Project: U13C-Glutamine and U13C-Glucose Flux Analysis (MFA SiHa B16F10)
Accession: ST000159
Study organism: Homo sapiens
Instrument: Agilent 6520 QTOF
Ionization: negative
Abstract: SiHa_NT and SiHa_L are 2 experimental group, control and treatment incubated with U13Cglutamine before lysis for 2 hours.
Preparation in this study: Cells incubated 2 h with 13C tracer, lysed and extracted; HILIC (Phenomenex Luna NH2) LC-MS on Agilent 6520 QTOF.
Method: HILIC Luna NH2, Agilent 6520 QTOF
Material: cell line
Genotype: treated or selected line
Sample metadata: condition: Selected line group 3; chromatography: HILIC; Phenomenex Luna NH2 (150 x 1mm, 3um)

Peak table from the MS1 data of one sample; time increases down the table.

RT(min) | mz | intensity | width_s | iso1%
21.22 | 484.880 | 1.5e3 | 30 | -
21.22 | 382.905 | 1.3e3 | 78 | -
21.22 | 256.959 | 1.2e3 | 34 | -
21.24 | 544.847 | 2.5e3 | 35 | -
21.24 | 351.950 | 1.6e3 | 21 | -
21.24 | 595.815 | 1.5e3 | 29 | -
21.25 | 216.019 | 3.2e3 | 20 | -
21.25 | 390.959 | 1.8e3 | 19 | -
21.25 | 340.896 | 1.6e3 | 50 | -
21.25 | 469.870 | 1.4e3 | 19 | -
21.25 | 559.814 | 1.3e3 | 13 | -
21.25 | 516.834 | 1.3e3 | 8 | -
21.25 | 701.804 | 1.3e3 | 31 | -
21.27 | 623.826 | 1.9e3 | 40 | 64
21.27 | 683.793 | 1.8e3 | 36 | -
21.27 | 513.003 | 1.6e3 | 5 | -
21.27 | 196.994 | 1.5e3 | 21 | -
21.27 | 372.965 | 1.4e3 | 48 | -
21.27 | 453.900 | 1.3e3 | 13 | -
21.29 | 431.915 | 3.2e3 | 22 | -
21.29 | 276.880 | 2.4e3 | 86 | -
21.29 | 176.980 | 1.8e3 | 29 | -
21.29 | 332.876 | 1.6e3 | 5 | -
21.29 | 177.034 | 1.2e3 | 27 | -
21.30 | 373.864 | 1.4e3 | 38 | -
21.30 | 491.804 | 1.3e3 | 8 | -
21.30 | 350.917 | 1.1e3 | 28 | -
21.30 | 252.868 | 1.1e3 | 8 | -
21.32 | 176.935 | 3.2e3 | 38 | -
21.32 | 346.054 | 2.0e3 | 6 | -
21.32 | 195.033 | 1.9e3 | 70 | -
21.32 | 276.929 | 1.6e3 | 28 | -
21.32 | 193.055 | 1.5e3 | 35 | -
21.32 | 313.993 | 1.4e3 | 18 | -
21.34 | 562.842 | 1.3e3 | 21 | -
21.37 | 516.824 | 1.5e3 | 17 | -
21.37 | 512.998 | 1.1e3 | 6 | -
21.39 | 374.861 | 2.1e3 | 13 | -
21.39 | 332.880 | 1.9e3 | 7 | -
21.39 | 561.818 | 1.2e3 | 13 | -
21.40 | 374.855 | 2.5e3 | 9 | -
21.40 | 275.880 | 2.3e3 | 9 | -
21.40 | 230.861 | 1.3e3 | 43 | -
21.40 | 356.850 | 1.3e3 | 75 | -
21.44 | 348.857 | 2.4e3 | 15 | -
21.44 | 308.081 | 2.1e3 | 35 | 31
21.44 | 550.766 | 1.7e3 | 133 | -
21.44 | 198.956 | 1.4e3 | 11 | -
21.45 | 486.673 | 1.8e3 | 24 | -
21.45 | 452.826 | 1.7e3 | 18 | -
21.45 | 249.018 | 1.2e3 | 15 | -
21.45 | 368.812 | 1.1e3 | 8 | -
21.45 | 449.291 | 1.1e3 | 53 | -
21.45 | 974.349 | 1.1e3 | 22 | 82
21.47 | 271.097 | 1.4e3 | 37 | -
21.47 | 272.090 | 1.2e3 | 45 | -
21.49 | 254.960 | 1.7e3 | 20 | -
21.49 | 551.805 | 1.5e3 | 8 | -
21.50 | 330.899 | 2.9e3 | 24 | -
21.50 | 390.816 | 1.5e3 | 41 | -
21.52 | 487.676 | 1.1e3 | 17 | -
21.54 | 543.850 | 1.1e3 | 8 | -
21.55 | 254.907 | 2.7e3 | 60 | -
21.55 | 196.996 | 1.3e3 | 28 | -
21.57 | 317.895 | 1.5e3 | 11 | -
21.57 | 285.100 | 1.3e3 | 12 | -
21.59 | 270.932 | 3.3e3 | 8 | -
21.59 | 487.176 | 2.1e3 | 23 | -
21.60 | 332.874 | 1.6e3 | 6 | -
21.62 | 408.830 | 2.4e3 | 16 | -
21.62 | 272.933 | 1.2e3 | 6 | -
21.64 | 286.913 | 1.9e3 | 40 | -
21.64 | 368.806 | 1.4e3 | 16 | -
21.64 | 450.812 | 1.2e3 | 7 | -
21.65 | 408.824 | 2.5e3 | 30 | -
21.65 | 235.920 | 1.3e3 | 8 | -
21.65 | 514.946 | 1.3e3 | 143 | -
21.65 | 252.872 | 1.1e3 | 24 | -
21.67 | 176.981 | 1.6e3 | 14 | -
21.69 | 271.881 | 1.6e3 | 59 | -
21.69 | 276.933 | 1.6e3 | 6 | -
21.69 | 416.268 | 1.1e3 | 12 | -
21.70 | 208.935 | 1.9e3 | 95 | -
21.79 | 516.854 | 1.3e3 | 9 | -
21.79 | 699.789 | 1.2e3 | 8 | -
21.80 | 193.054 | 1.3e3 | 14 | -
21.82 | 254.958 | 1.7e3 | 10 | -
21.82 | 340.895 | 1.7e3 | 14 | -
21.82 | 562.832 | 1.1e3 | 9 | -
21.84 | 272.884 | 2.5e3 | 7 | -
21.84 | 285.100 | 1.4e3 | 10 | -
21.85 | 368.803 | 1.5e3 | 7 | -
21.85 | 196.993 | 1.5e3 | 7 | -
21.87 | 330.897 | 2.8e3 | 13 | -
21.87 | 374.854 | 2.6e3 | 8 | -
21.87 | 595.800 | 2.3e3 | 25 | -
21.87 | 431.834 | 2.2e3 | 119 | -
21.87 | 561.821 | 1.4e3 | 15 | -
21.87 | 198.955 | 1.4e3 | 26 | -
21.87 | 701.795 | 1.2e3 | 18 | -
21.89 | 272.935 | 1.2e3 | 28 | -
21.89 | 272.091 | 1.1e3 | 86 | -
21.92 | 390.821 | 1.8e3 | 5 | -
21.94 | 271.093 | 1.1e3 | 12 | -
21.95 | 564.952 | 1.2e3 | 27 | -
21.95 | 434.834 | 1.1e3 | 25 | -
21.97 | 562.841 | 1.4e3 | 18 | -
21.97 | 296.883 | 1.1e3 | 12 | -
21.99 | 543.962 | 1.9e3 | 17 | -
21.99 | 581.938 | 1.7e3 | 19 | -
21.99 | 286.910 | 1.3e3 | 7 | -
21.99 | 355.858 | 1.1e3 | 8 | -
22.00 | 345.014 | 1.6e3 | 14 | -
22.00 | 176.981 | 1.5e3 | 17 | -
22.00 | 392.846 | 1.5e3 | 38 | -
22.02 | 526.998 | 3.2e3 | 23 | 37
22.02 | 332.882 | 1.8e3 | 7 | -
22.04 | 314.887 | 2.1e3 | 9 | -
22.04 | 265.007 | 1.2e3 | 15 | -
22.05 | 176.933 | 2.5e3 | 102 | -
22.05 | 254.959 | 2.1e3 | 31 | -
22.05 | 559.937 | 2.1e3 | 22 | -
22.05 | 447.033 | 1.9e3 | 22 | -
22.05 | 177.037 | 1.5e3 | 15 | -
22.05 | 543.957 | 1.4e3 | 9 | -
22.05 | 624.822 | 1.4e3 | 26 | -
22.05 | 271.099 | 1.2e3 | 8 | -
22.07 | 463.997 | 1.1e3 | 18 | -
22.07 | 355.853 | 1.1e3 | 15 | -
22.09 | 285.048 | 2.3e3 | 138 | -
22.09 | 492.800 | 1.5e3 | 37 | -
22.10 | 350.854 | 1.3e3 | 78 | -
22.10 | 562.832 | 1.3e3 | 19 | -
22.12 | 332.875 | 2.0e3 | 12 | -
22.12 | 295.890 | 1.8e3 | 120 | -
22.12 | 193.056 | 1.6e3 | 15 | -
22.14 | 516.828 | 1.7e3 | 10 | -
22.14 | 312.837 | 1.5e3 | 27 | -
22.14 | 550.768 | 1.5e3 | 9 | -
22.14 | 350.916 | 1.5e3 | 30 | -
22.15 | 270.932 | 2.9e3 | 26 | -
22.15 | 312.987 | 2.7e3 | 47 | 22
22.15 | 521.847 | 1.8e3 | 92 | -
22.17 | 390.965 | 1.2e3 | 29 | -
22.19 | 285.096 | 1.7e3 | 43 | -
22.20 | 177.033 | 1.3e3 | 6 | -
22.24 | 595.808 | 2.1e3 | 21 | -
22.24 | 320.887 | 1.9e3 | 109 | -
22.24 | 271.881 | 1.4e3 | 20 | -
22.24 | 375.852 | 1.1e3 | 34 | -
22.24 | 372.964 | 1.1e3 | 16 | -
22.24 | 743.757 | 1.1e3 | 43 | -
22.25 | 450.803 | 1.4e3 | 13 | -
22.27 | 264.008 | 1.8e3 | 38 | -
22.27 | 174.057 | 1.6e3 | 8 | -
22.27 | 484.881 | 1.4e3 | 80 | -
22.27 | 313.900 | 1.2e3 | 17 | -
22.27 | 603.816 | 1.1e3 | 32 | -
22.29 | 275.108 | 1.5e3 | 47 | -
22.29 | 176.980 | 1.4e3 | 7 | -
22.30 | 307.078 | 2.1e3 | 11 | -
22.30 | 443.871 | 1.3e3 | 90 | -
22.32 | 348.859 | 2.8e3 | 70 | -
22.32 | 314.880 | 2.8e3 | 14 | -
22.32 | 275.882 | 2.7e3 | 136 | -
22.34 | 551.814 | 1.5e3 | 45 | -
22.34 | 630.792 | 1.5e3 | 99 | -
22.35 | 362.898 | 1.9e3 | 103 | -
22.35 | 286.913 | 1.4e3 | 90 | -
22.37 | 595.804 | 2.1e3 | 21 | -
22.37 | 538.802 | 1.2e3 | 12 | -
22.39 | 408.828 | 2.7e3 | 34 | -
22.39 | 674.800 | 1.4e3 | 15 | -
22.39 | 382.905 | 1.4e3 | 25 | -
22.39 | 664.781 | 1.2e3 | 40 | 61
22.40 | 434.834 | 1.4e3 | 23 | -
22.40 | 193.056 | 1.3e3 | 16 | -
22.42 | 272.936 | 1.3e3 | 5 | -
22.42 | 521.977 | 1.1e3 | 8 | -
22.45 | 512.795 | 1.4e3 | 11 | -
22.45 | 551.198 | 1.2e3 | 13 | -
22.47 | 196.907 | 3.6e3 | 84 | -
22.47 | 307.080 | 2.3e3 | 53 | -
22.47 | 175.958 | 1.8e3 | 52 | -
22.47 | 350.918 | 1.6e3 | 20 | -
22.47 | 192.071 | 1.3e3 | 34 | -
22.49 | 272.882 | 2.6e3 | 101 | -
22.49 | 392.851 | 1.8e3 | 27 | -
22.49 | 98.954 | 1.4e3 | 31 | -
22.50 | 254.907 | 3.4e3 | 73 | -
22.52 | 198.955 | 1.6e3 | 48 | -
22.52 | 438.883 | 1.4e3 | 49 | -
22.52 | 674.801 | 1.2e3 | 4 | -
22.52 | 355.856 | 1.1e3 | 16 | -
22.54 | 374.856 | 3.3e3 | 75 | -
22.54 | 942.719 | 1.1e3 | 51 | -
22.54 | 659.789 | 1.1e3 | 34 | -
22.55 | 432.833 | 2.2e3 | 80 | 32
22.55 | 390.822 | 1.9e3 | 13 | -
22.55 | 174.058 | 1.8e3 | 7 | -
22.55 | 285.096 | 1.4e3 | 11 | -
22.55 | 812.743 | 1.2e3 | 16 | -
22.59 | 400.862 | 2.0e3 | 104 | -
22.59 | 438.889 | 1.5e3 | 17 | -
22.59 | 778.775 | 1.3e3 | 65 | -
22.60 | 195.033 | 1.6e3 | 70 | -
22.60 | 999.922 | 1.4e3 | 305 | -
22.60 | 804.767 | 1.3e3 | 64 | -
22.60 | 368.807 | 1.3e3 | 61 | -
22.62 | 308.841 | 1.1e3 | 6 | -
22.64 | 176.932 | 2.7e3 | 19 | -
22.64 | 410.826 | 1.3e3 | 44 | -
22.65 | 560.807 | 3.7e3 | 328 | -
22.65 | 275.105 | 1.2e3 | 7 | -
22.67 | 422.863 | 1.6e3 | 107 | -
22.67 | 417.873 | 1.3e3 | 86 | -
22.67 | 361.900 | 1.1e3 | 19 | -
22.69 | 486.801 | 1.3e3 | 40 | -
22.70 | 373.864 | 1.4e3 | 73 | -
22.70 | 265.005 | 1.2e3 | 33 | -
22.72 | 254.959 | 1.8e3 | 26 | -
22.72 | 624.822 | 1.3e3 | 22 | -
22.72 | 598.828 | 1.3e3 | 10 | -
22.74 | 390.816 | 1.7e3 | 45 | -
22.74 | 562.835 | 1.5e3 | 33 | -
22.74 | 603.815 | 1.5e3 | 40 | -
22.74 | 271.881 | 1.4e3 | 102 | -
22.74 | 192.071 | 1.2e3 | 32 | -
22.74 | 308.837 | 1.2e3 | 15 | -
22.75 | 379.909 | 3.4e3 | 232 | -
22.75 | 681.793 | 2.9e3 | 278 | -
22.75 | 521.844 | 1.8e3 | 23 | -
22.75 | 422.860 | 1.7e3 | 7 | -
22.75 | 382.905 | 1.3e3 | 109 | -
22.75 | 176.978 | 1.2e3 | 10 | -
22.75 | 267.965 | 1.1e3 | 14 | -
22.75 | 216.916 | 1.1e3 | 16 | -
22.77 | 260.920 | 3.5e3 | 247 | -
22.77 | 502.838 | 3.3e3 | 235 | 35
22.77 | 516.822 | 1.9e3 | 38 | -
22.77 | 491.803 | 1.7e3 | 66 | -
22.77 | 312.838 | 1.7e3 | 83 | -
22.79 | 700.798 | 3.4e3 | 254 | -
22.79 | 438.882 | 1.6e3 | 5 | -
22.79 | 443.866 | 1.3e3 | 7 | -
22.80 | 543.850 | 1.5e3 | 168 | -
22.80 | 264.006 | 1.4e3 | 9 | -
22.80 | 256.961 | 1.2e3 | 17 | -
22.82 | 348.859 | 2.9e3 | 61 | -
22.82 | 332.881 | 2.3e3 | 37 | 25
22.82 | 196.995 | 1.4e3 | 43 | -
22.82 | 556.806 | 1.4e3 | 51 | -
22.82 | 545.845 | 1.3e3 | 107 | -
22.82 | 356.851 | 1.3e3 | 189 | -
22.82 | 708.777 | 1.1e3 | 70 | -
22.82 | 733.769 | 1.1e3 | 93 | -
22.84 | 559.810 | 2.0e3 | 104 | -
22.84 | 381.906 | 1.9e3 | 178 | -
22.84 | 285.098 | 1.4e3 | 39 | -
22.84 | 967.002 | 1.2e3 | 95 | -
22.84 | 350.857 | 1.2e3 | 19 | -
22.85 | 408.827 | 3.1e3 | 64 | -
22.85 | 390.823 | 1.7e3 | 6 | -
22.85 | 512.800 | 1.6e3 | 33 | -
22.85 | 313.901 | 1.1e3 | 20 | -
22.87 | 491.800 | 1.9e3 | 27 | -
22.89 | 332.879 | 2.1e3 | 8 | -
22.89 | 438.890 | 1.3e3 | 7 | -
22.90 | 561.815 | 1.8e3 | 20 | -
22.92 | 356.997 | 1.8e3 | 9 | -
22.92 | 762.765 | 1.7e3 | 295 | -
22.92 | 276.925 | 1.6e3 | 7 | -
22.92 | 350.912 | 1.6e3 | 29 | -
22.94 | 544.846 | 2.5e3 | 107 | -
22.94 | 355.856 | 1.4e3 | 36 | -
22.94 | 672.747 | 1.2e3 | 9 | -
22.95 | 604.813 | 1.9e3 | 187 | -
22.97 | 358.880 | 2.1e3 | 345 | -
22.97 | 362.898 | 1.7e3 | 66 | -
22.97 | 555.812 | 1.2e3 | 96 | -
22.99 | 438.883 | 1.6e3 | 32 | -
22.99 | 486.808 | 1.3e3 | 16 | -
22.99 | 498.853 | 1.1e3 | 13 | -
23.00 | 623.823 | 2.1e3 | 202 | -
23.02 | 422.859 | 1.5e3 | 12 | -
23.02 | 702.804 | 1.5e3 | 13 | -
23.04 | 254.957 | 2.0e3 | 54 | -
23.04 | 296.883 | 1.6e3 | 41 | -
23.04 | 705.992 | 1.4e3 | 251 | -
23.04 | 806.987 | 1.2e3 | 36 | -
23.04 | 444.955 | 1.1e3 | 21 | -
23.05 | 864.739 | 1.8e3 | 285 | -
23.05 | 198.955 | 1.7e3 | 36 | -
23.05 | 264.009 | 1.5e3 | 45 | -
23.07 | 863.743 | 1.5e3 | 244 | -
23.07 | 736.769 | 1.1e3 | 33 | -
23.09 | 296.885 | 1.5e3 | 9 | -
23.09 | 177.038 | 1.2e3 | 36 | -
23.10 | 307.081 | 1.7e3 | 58 | -
23.10 | 443.868 | 1.3e3 | 6 | -
23.12 | 595.810 | 2.5e3 | 6 | -
23.12 | 340.896 | 1.9e3 | 104 | -
23.12 | 331.000 | 1.4e3 | 13 | -
23.12 | 235.923 | 1.2e3 | 52 | -
23.14 | 168.965 | 1.9e3 | 99 | -
23.15 | 576.819 | 1.4e3 | 66 | -
23.17 | 840.742 | 1.2e3 | 186 | -
23.19 | 390.817 | 2.0e3 | 33 | -
23.19 | 491.805 | 1.7e3 | 4 | -
23.19 | 276.929 | 1.7e3 | 8 | -
23.19 | 598.822 | 1.4e3 | 118 | -
23.20 | 296.881 | 1.6e3 | 5 | -
23.20 | 373.866 | 1.3e3 | 13 | -
23.20 | 741.760 | 1.1e3 | 219 | -
23.22 | 672.759 | 1.3e3 | 7 | -
23.22 | 350.910 | 1.2e3 | 13 | -
23.24 | 332.877 | 2.1e3 | 11 | -
23.24 | 603.820 | 1.1e3 | 6 | -
23.25 | 621.826 | 2.9e3 | 155 | -
23.25 | 726.790 | 1.4e3 | 33 | -
23.25 | 285.094 | 1.3e3 | 10 | -
23.27 | 684.788 | 2.0e3 | 215 | -
23.27 | 450.784 | 1.6e3 | 9 | -
23.27 | 562.831 | 1.4e3 | 20 | -
23.27 | 350.855 | 1.2e3 | 69 | -
23.29 | 350.903 | 1.2e3 | 7 | -
23.30 | 701.799 | 1.9e3 | 156 | -
23.30 | 582.811 | 1.5e3 | 252 | -
23.30 | 450.832 | 1.2e3 | 9 | -
23.30 | 820.742 | 1.1e3 | 12 | -
23.30 | 410.830 | 1.1e3 | 10 | -
23.32 | 595.801 | 2.6e3 | 22 | -
23.32 | 392.848 | 2.0e3 | 65 | -
23.32 | 208.072 | 1.5e3 | 132 | -
23.32 | 624.820 | 1.4e3 | 115 | -
23.34 | 374.854 | 3.4e3 | 69 | -
23.34 | 641.783 | 1.2e3 | 206 | -
23.35 | 276.929 | 1.9e3 | 12 | -
23.35 | 538.804 | 1.3e3 | 58 | -
23.35 | 556.806 | 1.2e3 | 95 | -
23.37 | 639.784 | 3.5e3 | 319 | -
23.37 | 319.889 | 2.5e3 | 360 | -
23.37 | 778.774 | 1.4e3 | 155 | -
23.39 | 759.769 | 2.5e3 | 290 | -
23.39 | 581.814 | 2.3e3 | 284 | -
23.39 | 614.784 | 1.5e3 | 119 | -
23.39 | 264.006 | 1.3e3 | 10 | -
23.39 | 966.995 | 1.2e3 | 8 | -
23.40 | 434.836 | 1.2e3 | 15 | -
23.42 | 698.766 | 1.4e3 | 90 | -
23.42 | 484.878 | 1.2e3 | 14 | -
23.44 | 516.821 | 1.8e3 | 7 | -
23.45 | 699.797 | 2.2e3 | 192 | -
23.49 | 761.767 | 2.4e3 | 292 | -
23.49 | 674.794 | 1.5e3 | 100 | -
23.50 | 657.793 | 3.7e3 | 324 | -
23.50 | 356.995 | 2.2e3 | 175 | -
23.50 | 538.804 | 1.2e3 | 24 | -
23.50 | 603.815 | 1.2e3 | 80 | -
23.52 | 882.747 | 1.3e3 | 57 | -
23.52 | 350.915 | 1.2e3 | 15 | -
23.54 | 664.781 | 1.3e3 | 121 | -
23.57 | 551.812 | 1.8e3 | 70 | -
23.57 | 434.829 | 1.4e3 | 11 | -
23.57 | 134.974 | 1.1e3 | 51 | -
23.59 | 422.863 | 1.5e3 | 88 | -
23.59 | 438.882 | 1.4e3 | 13 | -
23.60 | 198.953 | 1.3e3 | 19 | -
23.60 | 957.970 | 1.3e3 | 80 | -
23.60 | 150.942 | 1.1e3 | 103 | -
23.62 | 272.885 | 1.9e3 | 22 | -
23.62 | 168.966 | 1.4e3 | 7 | -
23.62 | 717.762 | 1.3e3 | 103 | -
23.64 | 272.938 | 1.1e3 | 22 | -
23.65 | 597.820 | 2.1e3 | 223 | -
23.65 | 390.820 | 2.0e3 | 45 | -
23.65 | 624.816 | 1.4e3 | 7 | -
23.67 | 839.744 | 1.5e3 | 293 | -
23.69 | 967.004 | 1.4e3 | 44 | -
23.69 | 484.881 | 1.1e3 | 57 | -
23.70 | 296.880 | 1.4e3 | 26 | -
23.70 | 276.928 | 1.4e3 | 8 | -
23.70 | 702.797 | 1.4e3 | 144 | -
23.72 | 683.790 | 2.7e3 | 247 | -
23.72 | 348.860 | 2.6e3 | 67 | -
23.72 | 362.898 | 1.3e3 | 21 | -
23.72 | 865.739 | 1.3e3 | 209 | -
23.74 | 308.079 | 1.2e3 | 19 | -
23.74 | 508.807 | 1.1e3 | 42 | -
23.75 | 285.095 | 1.3e3 | 7 | -
23.77 | 408.827 | 3.0e3 | 41 | -
23.79 | 516.799 | 2.1e3 | 12 | -
23.79 | 276.926 | 1.6e3 | 12 | -
23.80 | 373.864 | 1.7e3 | 40 | -
23.82 | 317.892 | 2.3e3 | 364 | -
23.82 | 562.823 | 1.3e3 | 13 | -
23.82 | 350.912 | 1.2e3 | 17 | -
23.84 | 254.961 | 1.7e3 | 8 | -
23.84 | 628.743 | 1.2e3 | 71 | -
23.85 | 374.856 | 2.8e3 | 7 | -
